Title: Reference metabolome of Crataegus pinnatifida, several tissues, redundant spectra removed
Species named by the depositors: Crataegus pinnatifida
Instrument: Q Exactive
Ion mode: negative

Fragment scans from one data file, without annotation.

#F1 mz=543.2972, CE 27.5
59.014 : 1.000

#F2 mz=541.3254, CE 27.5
88.988 : 1.000
60.993 : 0.171
89.024 : 0.025

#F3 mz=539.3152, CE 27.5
539.319 : 1.000
457.333 : 0.489
61.988 : 0.301
503.339 : 0.092
441.337 : 0.030
265.823 : 0.029
145.031 : 0.028
520.109 : 0.027
110.021 : 0.025
231.769 : 0.024
71.014 : 0.023
202.974 : 0.023

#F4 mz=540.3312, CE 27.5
61.988 : 1.000
540.332 : 0.494
455.353 : 0.082

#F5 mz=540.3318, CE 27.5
61.988 : 1.000
540.332 : 0.790
455.354 : 0.226
84.009 : 0.053

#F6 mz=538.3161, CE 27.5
61.988 : 1.000
538.314 : 0.624
453.340 : 0.142
456.354 : 0.089
331.275 : 0.020

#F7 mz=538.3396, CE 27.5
61.988 : 1.000
59.014 : 0.046

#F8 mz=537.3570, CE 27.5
455.354 : 1.000
537.357 : 0.554
456.357 : 0.020

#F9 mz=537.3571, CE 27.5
455.354 : 1.000
537.358 : 0.594
61.988 : 0.048

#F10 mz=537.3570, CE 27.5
455.354 : 1.000
537.357 : 0.466

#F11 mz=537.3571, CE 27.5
455.354 : 1.000
537.358 : 0.469
441.338 : 0.025

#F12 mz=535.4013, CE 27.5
59.014 : 1.000
453.338 : 0.022

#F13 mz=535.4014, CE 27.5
59.014 : 1.000

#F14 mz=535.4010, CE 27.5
59.014 : 1.000
61.988 : 0.143
103.004 : 0.049

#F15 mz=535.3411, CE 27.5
453.338 : 1.000
535.341 : 0.428
59.014 : 0.021

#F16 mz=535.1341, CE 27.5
96.960 : 1.000
82.954 : 0.037
78.959 : 0.034

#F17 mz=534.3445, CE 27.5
61.988 : 1.000
59.014 : 0.095

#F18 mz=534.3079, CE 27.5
61.988 : 1.000
59.014 : 0.187

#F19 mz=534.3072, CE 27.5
61.988 : 1.000
59.014 : 0.270
145.030 : 0.074
146.033 : 0.030

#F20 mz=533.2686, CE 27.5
59.014 : 1.000
471.349 : 0.566
473.359 : 0.387
472.352 : 0.320
61.988 : 0.247
116.929 : 0.046

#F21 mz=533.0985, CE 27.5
116.929 : 1.000
137.025 : 0.200
93.035 : 0.189
99.926 : 0.076
138.028 : 0.071
94.038 : 0.053
117.020 : 0.035
73.030 : 0.025
59.014 : 0.024
134.038 : 0.021
139.029 : 0.020

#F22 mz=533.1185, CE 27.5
96.960 : 1.000
78.959 : 0.034

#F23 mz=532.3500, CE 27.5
61.988 : 1.000
59.014 : 0.053

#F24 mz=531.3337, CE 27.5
59.014 : 1.000
471.310 : 0.275
191.145 : 0.179
96.960 : 0.135
531.338 : 0.064
407.297 : 0.045
409.313 : 0.044
325.170 : 0.037
471.210 : 0.033
119.050 : 0.031
427.322 : 0.028
145.030 : 0.027
323.154 : 0.024

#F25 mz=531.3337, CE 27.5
59.014 : 1.000
471.308 : 0.093
471.352 : 0.086
409.312 : 0.079
219.139 : 0.038
427.321 : 0.030
61.988 : 0.021

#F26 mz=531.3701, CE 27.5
59.014 : 1.000

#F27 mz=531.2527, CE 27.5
59.014 : 1.000
471.357 : 0.257
485.327 : 0.050
469.334 : 0.048
409.312 : 0.020

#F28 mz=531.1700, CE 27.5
116.929 : 1.000
59.014 : 0.995
531.170 : 0.692
99.926 : 0.636
115.921 : 0.375
471.350 : 0.133
367.123 : 0.131
469.334 : 0.117
471.304 : 0.100
145.030 : 0.093
409.313 : 0.080
119.050 : 0.078
117.035 : 0.077
61.988 : 0.075
470.339 : 0.045
427.322 : 0.036
218.976 : 0.034
134.037 : 0.029
97.066 : 0.027
217.967 : 0.026
513.158 : 0.025
60.017 : 0.023
154.181 : 0.023
293.077 : 0.022
423.447 : 0.022
441.336 : 0.022
96.960 : 0.021
222.869 : 0.021

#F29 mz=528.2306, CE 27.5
61.988 : 1.000

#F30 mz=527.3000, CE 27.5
92.108 : 1.000
59.014 : 0.709
161.031 : 0.331
135.906 : 0.309
126.160 : 0.308
135.838 : 0.290

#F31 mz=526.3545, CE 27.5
453.338 : 1.000

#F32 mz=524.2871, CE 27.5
61.988 : 1.000
145.030 : 0.064
461.293 : 0.064

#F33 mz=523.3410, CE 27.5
441.338 : 1.000
523.342 : 0.483
455.354 : 0.031

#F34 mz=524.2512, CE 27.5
61.988 : 1.000
488.347 : 0.047

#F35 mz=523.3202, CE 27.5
523.322 : 1.000
487.346 : 0.518
59.014 : 0.096
180.004 : 0.069
322.993 : 0.066
84.035 : 0.060

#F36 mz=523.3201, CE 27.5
61.988 : 1.000
523.320 : 0.305
145.029 : 0.088
460.281 : 0.082
92.108 : 0.038
152.996 : 0.032
59.014 : 0.031
146.033 : 0.031
408.284 : 0.020

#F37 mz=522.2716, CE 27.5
61.988 : 1.000
145.030 : 0.082
459.275 : 0.052

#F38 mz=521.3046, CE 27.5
59.014 : 1.000
485.330 : 0.759
61.988 : 0.378
521.308 : 0.282
423.330 : 0.074
96.946 : 0.067
461.323 : 0.067
161.025 : 0.065
349.178 : 0.065
253.065 : 0.059
371.847 : 0.056
227.249 : 0.054
147.145 : 0.052
52.053 : 0.046
66.076 : 0.046

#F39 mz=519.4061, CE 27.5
59.014 : 1.000
61.988 : 0.500

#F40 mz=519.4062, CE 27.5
59.014 : 1.000

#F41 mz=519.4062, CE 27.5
59.014 : 1.000

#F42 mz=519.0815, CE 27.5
116.929 : 1.000
135.045 : 0.201
99.926 : 0.085
59.014 : 0.051
71.014 : 0.044
89.025 : 0.041
73.030 : 0.035
297.097 : 0.035
117.019 : 0.034
134.038 : 0.027
160.017 : 0.023
175.040 : 0.023

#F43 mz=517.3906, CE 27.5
59.014 : 1.000
457.333 : 0.038

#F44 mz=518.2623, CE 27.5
61.988 : 1.000
59.014 : 0.052

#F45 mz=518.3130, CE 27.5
61.988 : 1.000
59.014 : 0.099
472.352 : 0.025

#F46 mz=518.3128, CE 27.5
61.988 : 1.000
59.014 : 0.148

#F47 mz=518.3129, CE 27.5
61.988 : 1.000
59.014 : 0.077

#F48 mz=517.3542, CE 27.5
59.014 : 1.000
457.328 : 0.041
61.988 : 0.028
455.313 : 0.023
152.996 : 0.022

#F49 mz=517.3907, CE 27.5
59.014 : 1.000

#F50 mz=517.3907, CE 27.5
59.014 : 1.000
471.349 : 0.047
61.989 : 0.040
457.333 : 0.022

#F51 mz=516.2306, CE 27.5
61.988 : 1.000
